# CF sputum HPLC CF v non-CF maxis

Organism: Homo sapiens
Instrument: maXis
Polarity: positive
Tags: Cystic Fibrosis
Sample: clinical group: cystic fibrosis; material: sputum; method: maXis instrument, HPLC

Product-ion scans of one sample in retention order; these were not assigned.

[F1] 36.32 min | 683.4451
ProductMz	height
89.060	1
104.105	3
133.085	1
134.085	1
158.963	1
164.005	1
167.113	1
175.095	1
177.111	2
178.113	1
184.066	1
226.956	2
240.095	1
276.247	1
282.282	1
288.926	1
291.218	2
293.229	1
294.935	2
306.891	1
312.289	1
335.274	2
337.279	1
342.009	1
347.851	1
353.319	1
359.015	1
402.222	1
411.103	1
429.098	3
460.079	1
487.263	1
487.297	1
547.384	1
673.744	1
683.437	100

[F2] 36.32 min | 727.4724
ProductMz	height
117.010	4
121.107	4
133.087	12
134.095	8
146.981	19
147.084	4
149.132	5
165.089	4
177.116	6
184.072	24
195.127	4
226.950	6
267.192	5
268.171	4
281.269	4
287.276	4
307.291	4
339.288	19
340.287	6
363.304	4
392.287	10
393.301	4
398.332	4
428.269	4
526.286	6
542.489	52
543.495	11
544.494	4
641.327	4
666.107	4
666.479	100
667.489	29
668.487	11
669.489	5
680.360	4
725.555	45

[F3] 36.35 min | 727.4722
ProductMz	height
120.083	7
127.145	6
133.085	11
141.162	7
146.983	23
158.962	9
184.073	47
221.135	7
226.951	10
237.165	6
245.149	7
256.133	7
263.239	7
282.267	6
291.234	9
307.292	14
311.260	6
337.278	6
339.289	35
340.291	7
361.269	7
392.294	7
526.288	19
527.293	6
542.490	85
543.492	36
544.505	13
611.371	7
663.273	7
666.481	100
667.365	6
667.488	46
668.489	14
669.512	8
685.462	7
725.558	52

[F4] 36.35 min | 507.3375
ProductMz	height
95.081	5
120.966	23
126.066	5
127.150	6
138.068	5
142.032	8
145.997	20
164.010	5
164.058	6
165.099	5
170.089	10
176.997	9
195.003	18
201.073	6
214.116	6
230.110	9
259.108	10
284.258	5
341.303	39
342.312	7
343.308	6
367.317	11
381.192	6
381.299	8
382.292	6
407.161	5
421.212	8
443.253	12
461.263	100
462.264	35
463.267	12
502.735	5
504.357	8
504.440	6
505.310	10
505.368	8

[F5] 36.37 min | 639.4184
ProductMz	height
133.091	31
141.051	37
147.081	38
158.967	42
213.184	38
226.151	37
226.951	98
231.093	56
243.118	40
261.140	42
282.277	38
283.256	37
292.241	37
301.140	48
352.266	37
357.341	38
365.133	100
514.306	37
593.594	37
609.284	37
631.967	37
636.436	63
637.683	37

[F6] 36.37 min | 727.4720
ProductMz	height
107.085	5
121.102	6
146.981	17
165.094	6
168.186	5
177.120	5
180.934	7
184.073	54
185.077	5
185.128	5
191.107	6
226.948	9
265.259	6
307.317	6
310.248	6
327.209	5
331.115	6
331.282	6
336.258	9
339.248	6
339.290	37
384.226	6
392.302	9
521.512	7
522.505	6
526.288	14
542.490	75
543.492	49
544.494	13
550.536	6
585.532	7
590.242	6
666.482	100
667.483	55
668.494	15
725.560	38

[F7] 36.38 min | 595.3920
ProductMz	height
104.109	24
115.087	21
116.091	17
124.998	16
127.150	16
130.042	21
133.089	32
165.089	19
178.119	16
186.087	16
199.095	17
200.102	17
238.962	19
247.067	19
249.209	28
252.278	23
287.168	19
295.184	16
300.148	16
301.140	34
321.102	21
321.209	20
321.241	20
336.265	21
353.316	16
465.232	93
466.234	26
467.231	17
526.288	100
527.296	44
528.292	34
538.310	25
562.682	21
580.219	17
591.169	19
592.413	29

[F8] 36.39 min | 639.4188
ProductMz	height
104.108	37
133.090	33
134.084	38
146.989	37
199.096	37
220.863	40
226.953	38
236.137	38
280.196	40
311.247	37
337.265	40
358.228	37
365.130	100
391.320	46
417.204	38
430.919	79
487.277	73
502.499	44
585.869	37
595.203	37
637.409	35
637.551	44

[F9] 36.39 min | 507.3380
ProductMz	height
97.100	7
98.031	7
120.965	17
144.075	6
145.082	7
145.996	16
146.089	6
155.064	7
157.103	6
171.060	10
176.988	10
195.002	28
199.091	6
214.118	8
227.199	6
261.121	6
282.073	6
341.305	38
342.305	20
343.307	6
367.317	14
369.342	6
381.290	10
382.189	6
382.813	7
422.224	8
443.252	22
444.261	10
445.265	6
461.198	6
461.265	100
462.269	49
504.302	6
504.355	12
504.409	6
505.343	8

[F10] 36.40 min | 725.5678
ProductMz	height
89.063	6
120.084	6
127.147	7
131.071	8
133.088	9
135.122	7
146.983	10
149.135	7
165.093	6
177.113	10
184.073	70
185.076	11
186.078	6
221.140	16
226.951	19
253.142	6
256.162	6
265.156	9
291.230	14
292.241	6
339.288	9
373.303	8
388.262	10
451.713	6
521.283	6
526.285	12
527.280	6
542.489	94
543.492	40
544.494	7
666.484	100
667.490	33
667.564	13
668.487	12
670.507	6
723.597	6

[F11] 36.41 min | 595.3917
ProductMz	height
104.105	13
109.101	13
133.064	10
133.084	9
146.984	9
158.961	19
161.097	9
173.087	10
185.983	16
186.081	9
226.966	15
292.244	12
301.146	18
363.292	10
393.135	9
405.246	10
419.225	12
465.241	37
470.565	9
483.251	10
526.286	100
527.295	29
562.993	11
592.412	14
593.434	14

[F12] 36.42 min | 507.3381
ProductMz	height
105.138	6
120.967	21
146.000	20
150.071	7
155.068	7
156.072	6
164.011	12
187.129	6
195.002	28
199.108	7
227.201	7
243.124	7
270.239	7
311.257	7
341.305	61
342.306	20
364.236	7
367.324	22
368.326	17
369.323	7
381.184	12
381.294	17
382.305	8
422.232	6
438.671	6
443.258	27
444.251	7
445.443	6
448.355	7
461.265	100
462.267	94
463.269	24
504.310	6
504.360	22
505.192	8
505.313	10

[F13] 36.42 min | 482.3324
ProductMz	height
89.056	2
98.984	4
109.103	3
118.083	2
121.063	4
123.117	5
129.094	2
136.120	2
137.131	2
142.021	2
151.162	2
155.009	11
156.863	2
173.022	2
180.048	2
184.080	2
191.094	2
216.061	5
227.199	3
265.252	3
310.308	19
311.310	4
312.314	2
329.208	2
339.290	3
341.305	100
342.306	28
343.315	3
343.360	2
345.230	4
369.204	2
409.287	2
447.295	3
480.541	2

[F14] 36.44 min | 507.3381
ProductMz	height
118.096	5
120.967	8
121.064	5
127.040	6
142.061	9
146.000	6
156.078	7
164.008	19
166.104	5
171.066	5
176.992	6
186.086	11
195.003	11
195.998	8
200.099	17
214.114	6
215.089	6
230.111	8
243.118	7
341.305	51
342.306	19
355.070	6
367.325	12
381.188	5
382.199	5
416.266	5
421.214	5
422.221	5
443.256	12
444.254	15
461.265	100
462.267	35
463.269	9
504.295	5
504.350	13
505.305	6

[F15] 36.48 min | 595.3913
ProductMz	height
104.106	19
141.084	15
148.083	19
167.980	25
177.108	16
186.089	21
201.071	18
227.208	14
230.118	17
238.965	14
244.133	16
271.162	16
313.263	14
317.112	14
320.226	25
321.213	20
325.245	14
375.203	17
405.827	19
465.238	45
466.243	27
516.582	20
526.286	100
527.291	34
539.265	14
580.290	20
585.821	14
593.410	20

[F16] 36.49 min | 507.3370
ProductMz	height
107.087	3
111.124	3
120.967	4
127.036	3
128.156	3
141.053	5
145.998	9
156.075	5
157.080	3
165.092	3
171.063	4
184.109	3
195.002	22
196.011	4
199.096	3
287.148	4
291.222	3
294.297	3
341.305	32
342.308	9
344.334	4
349.176	3
367.314	11
368.324	4
381.293	10
382.305	4
421.215	5
431.010	3
443.254	13
444.248	7
445.266	4
461.263	100
462.266	34
463.267	9
504.361	4
505.366	6

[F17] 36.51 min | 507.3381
ProductMz	height
90.976	4
111.049	4
120.968	7
138.980	4
142.068	4
145.997	13
153.133	4
155.070	5
156.079	6
164.008	5
170.088	4
176.991	6
195.003	20
196.008	6
200.100	6
200.944	4
230.115	5
251.244	4
267.267	4
293.237	6
341.305	50
342.308	23
367.311	7
381.184	5
381.289	6
421.219	5
422.222	6
443.254	11
444.266	8
461.266	100
462.264	37
463.266	9
496.257	4
504.302	5
504.354	7
504.895	4

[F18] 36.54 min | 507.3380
ProductMz	height
120.965	24
137.089	5
142.059	7
145.997	9
146.997	5
155.066	5
161.128	5
164.009	6
169.082	5
186.087	7
195.001	34
196.003	7
200.097	7
227.196	5
259.101	5
259.122	7
341.307	56
342.308	23
367.323	7
381.193	7
381.293	18
382.307	9
383.315	5
406.781	5
421.214	5
435.233	6
443.253	15
444.256	9
461.263	100
462.266	44
463.272	16
479.178	5
487.276	5
504.317	6
504.360	11
505.366	8

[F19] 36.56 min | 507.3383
ProductMz	height
109.107	6
112.048	5
113.052	6
120.965	11
126.070	6
138.976	5
145.995	8
155.069	9
163.079	5
164.009	7
171.064	14
176.993	9
195.002	29
196.006	6
197.004	6
215.089	5
243.111	8
253.135	5
267.156	5
267.277	5
284.144	6
341.304	54
342.308	18
367.322	17
381.193	6
381.298	8
443.249	23
461.263	100
461.449	5
462.268	62
462.441	6
463.268	10
468.984	5
476.240	5
489.416	5
504.355	18

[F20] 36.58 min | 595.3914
ProductMz	height
104.110	29
133.091	14
134.088	10
158.959	13
167.136	10
167.977	17
180.961	10
226.977	11
243.123	10
248.209	11
248.905	10
249.225	17
282.284	11
289.132	11
296.083	13
319.226	12
320.127	11
320.276	10
331.172	11
390.357	11
465.236	35
466.237	21
470.337	11
509.276	12
526.288	100
527.286	29
528.297	11

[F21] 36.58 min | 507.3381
ProductMz	height
109.103	5
120.963	8
140.089	5
149.129	8
155.068	5
156.077	5
164.006	4
166.173	4
176.989	10
195.003	18
214.110	4
230.118	10
241.026	4
287.141	6
341.306	48
342.307	24
343.319	10
367.319	15
381.190	8
381.299	5
382.314	6
421.217	5
436.243	7
443.256	28
444.256	8
445.248	5
461.263	100
462.268	54
463.277	12
464.268	4
489.812	4
504.300	5
504.354	10
505.319	5
505.361	9
505.541	5

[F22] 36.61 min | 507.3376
ProductMz	height
97.102	4
105.115	4
116.053	4
120.967	18
139.074	4
142.065	4
145.997	3
154.050	4
155.068	7
164.006	9
171.062	12
176.992	4
195.003	20
200.098	10
214.132	4
243.122	6
341.305	36
342.305	26
363.288	4
367.319	6
381.297	6
382.297	6
421.211	6
443.167	4
443.254	16
444.259	7
445.464	4
461.264	100
462.266	42
463.264	13
464.238	4
493.193	4
504.313	6
504.359	14
505.304	5
505.353	6

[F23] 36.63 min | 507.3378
ProductMz	height
95.089	5
120.967	25
138.976	4
142.059	7
145.997	13
155.067	7
164.008	6
176.990	11
195.001	36
200.096	8
215.084	6
231.117	5
259.114	5
298.116	4
317.720	5
341.307	30
342.307	38
367.322	21
368.322	5
381.189	11
381.294	16
382.298	7
421.219	6
422.230	7
435.243	8
443.247	16
443.299	5
444.260	9
461.264	100
462.265	41
463.266	17
463.301	5
504.304	7
504.363	19
505.304	8
505.347	9

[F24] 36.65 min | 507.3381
ProductMz	height
120.014	3
120.966	15
123.121	5
140.077	3
145.999	7
163.918	3
169.087	3
171.064	3
185.101	3
193.113	3
195.001	17
196.011	4
200.104	8
230.107	6
247.248	3
341.303	35
342.308	8
344.319	5
367.326	10
381.187	9
381.292	3
382.301	4
383.330	3
421.220	8
422.223	4
443.254	13
444.254	9
445.257	4
461.263	100
462.056	3
462.267	38
463.271	11
487.267	3
504.308	4
504.357	12
505.363	7

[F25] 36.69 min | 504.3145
ProductMz	height
120.967	14
121.064	5
145.997	4
164.005	5
176.992	4
195.003	20
248.210	3
264.267	3
267.269	2
341.305	38
342.311	9
343.310	2
363.288	2
381.294	8
382.302	2
443.251	13
444.261	4
461.265	100
462.267	29
463.265	3

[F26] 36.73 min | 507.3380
ProductMz	height
109.101	5
120.965	21
145.996	10
164.007	5
176.994	6
195.004	24
199.093	5
200.100	4
259.113	4
293.276	5
341.304	43
342.309	20
363.289	6
367.314	5
381.187	9
381.296	8
382.302	8
443.256	14
461.264	100
462.269	47
463.268	12
504.367	5
505.315	4

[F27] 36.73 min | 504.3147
ProductMz	height
120.967	12
121.064	3
133.094	3
145.999	7
156.075	2
164.008	5
165.090	4
171.059	2
176.994	5
195.002	13
248.207	2
259.107	2
341.304	32
342.310	9
343.312	3
381.302	8
443.253	12
444.254	4
461.263	100
462.265	26
463.266	3

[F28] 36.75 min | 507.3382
ProductMz	height
120.965	10
146.000	7
155.067	6
164.008	7
176.995	6
186.086	4
195.002	29
200.100	5
243.120	8
287.146	7
341.304	45
342.307	27
367.322	8
368.326	4
381.183	5
381.299	6
421.223	6
443.250	14
444.259	5
461.263	100
462.267	53
463.269	11
504.354	7

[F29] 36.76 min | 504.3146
ProductMz	height
120.966	10
145.995	4
164.008	5
176.992	4
195.002	10
247.205	3
264.267	3
341.305	36
342.308	13
367.320	3
381.190	4
381.294	7
443.254	12
444.261	4
461.263	100
462.267	15
463.265	3
504.307	3

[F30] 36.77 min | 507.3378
ProductMz	height
120.968	16
146.000	5
155.069	4
164.006	8
176.993	6
195.002	15
200.100	6
243.121	4
341.304	33
342.308	20
343.308	4
368.325	4
381.194	4
381.298	9
421.220	6
443.255	9
444.253	4
461.263	100
462.267	48
463.270	9
504.314	6

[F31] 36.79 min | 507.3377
ProductMz	height
120.966	16
145.996	8
164.010	5
176.991	9
195.003	16
199.092	4
200.103	5
243.121	9
341.305	29
342.305	13
343.310	4
367.316	11
368.324	4
381.200	8
381.297	10
382.299	4
436.234	4
443.255	11
444.254	7
461.263	100
462.266	40
463.265	7
504.304	4

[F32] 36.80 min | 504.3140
ProductMz	height
120.965	15
121.065	3
133.086	3
145.997	8
155.068	3
164.008	7
165.093	3
176.992	4
195.003	14
230.104	2
264.267	3
291.232	3
341.304	47
342.308	14
367.317	3
381.295	11
382.300	3
421.209	3
443.251	15
444.254	4
461.263	100
462.267	23
463.272	4

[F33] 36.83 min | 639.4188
ProductMz	height
104.108	40
133.089	25
134.100	26
146.979	26
156.075	30
170.087	24
184.072	49
212.149	24
222.032	29
226.947	26
232.131	26
247.199	27
255.237	45
264.922	24
271.152	27
283.254	25
309.280	31
322.886	25
337.261	46
338.277	25
361.241	25
363.235	27
364.202	25
365.133	50
407.238	26
437.190	33
465.236	35
467.246	26
487.447	25
542.487	71
543.509	26
545.486	27
546.344	100
547.363	36
623.330	27
636.814	25

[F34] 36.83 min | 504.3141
ProductMz	height
107.094	2
112.050	2
120.966	20
121.065	7
133.085	4
145.998	10
149.098	2
163.107	2
164.006	3
165.092	4
176.993	3
195.003	26
197.014	3
214.117	2
243.118	4
247.202	3
264.266	3
288.156	2
291.227	3
341.306	38
342.308	13
343.314	5
363.284	3
381.298	6
382.306	3
421.218	3
443.254	17
444.254	10
445.264	2
461.264	100
462.266	36
463.269	4
502.327	3
504.312	4

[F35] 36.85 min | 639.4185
ProductMz	height
104.106	66
105.111	28
128.956	28
133.089	32
146.982	21
158.963	49
166.097	30
184.075	25
185.073	26
226.948	91
228.962	22
245.149	28
254.215	25
255.228	42
264.272	29
281.266	30
283.258	22
284.275	28
300.933	30
336.261	26
337.276	32
341.309	18
487.282	100
488.277	49
513.297	30
525.378	24
526.284	75
542.483	37
546.347	24
636.428	25
637.387	22

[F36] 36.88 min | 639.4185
ProductMz	height
101.060	53
104.107	100
121.062	43
133.087	38
135.078	53
137.005	38
146.984	38
171.042	38
184.074	49
226.952	77
227.948	38
235.133	43
249.215	81
256.225	36
281.252	49
283.266	38
291.234	60
292.224	40
294.939	64
297.231	38
309.275	43
340.331	36
342.304	36
407.306	38
416.899	49
487.276	83
488.283	26
514.293	36
524.380	32
542.493	28
546.355	38
547.371	28
551.518	36
570.262	42
573.393	34
637.383	53

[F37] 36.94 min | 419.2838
ProductMz	height
110.031	9
112.047	7
127.036	7
142.058	21
146.984	7
155.067	41
165.984	11
171.064	26
184.077	10
187.069	11
199.095	23
200.101	26
228.763	12
242.798	8
275.134	8
290.144	8
292.152	9
293.043	10
293.135	100
294.138	14
333.164	9
334.171	9
349.187	9
372.374	9
416.312	14
417.299	9

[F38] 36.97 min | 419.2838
ProductMz	height
112.055	16
126.067	8
127.042	8
127.060	9
141.051	9
142.060	51
155.012	8
155.066	9
157.070	8
171.063	24
174.143	8
175.149	8
187.073	7
199.093	9
200.101	9
203.043	15
242.166	9
293.137	100
294.136	8
295.142	17
333.155	13
333.221	8
334.192	16
339.749	9
345.944	8
416.312	8
417.317	7

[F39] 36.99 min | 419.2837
ProductMz	height
95.085	7
112.049	23
127.040	8
128.039	8
139.004	8
141.057	6
142.059	39
142.939	8
143.065	9
144.063	8
155.068	18
163.011	7
171.062	28
177.101	7
193.114	7
199.066	7
199.093	14
200.105	7
215.037	8
217.115	7
271.034	9
292.123	6
293.136	100
294.137	22
295.147	7
301.134	7
317.273	7
333.165	15
335.178	8
341.264	10
347.180	16
361.188	7
362.207	10
405.723	8
416.305	16
417.301	12

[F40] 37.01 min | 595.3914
ProductMz	height
109.099	63
133.084	74
173.011	54
194.129	80
198.976	66
199.978	60
211.036	63
226.953	100
248.206	66
250.214	63
253.154	69
264.262	66
286.185	71
303.135	57
316.219	54
358.243	60
375.250	54
400.223	57
457.308	57
509.251	63
527.285	60
576.384	66
589.662	60
591.934	54
593.390	63
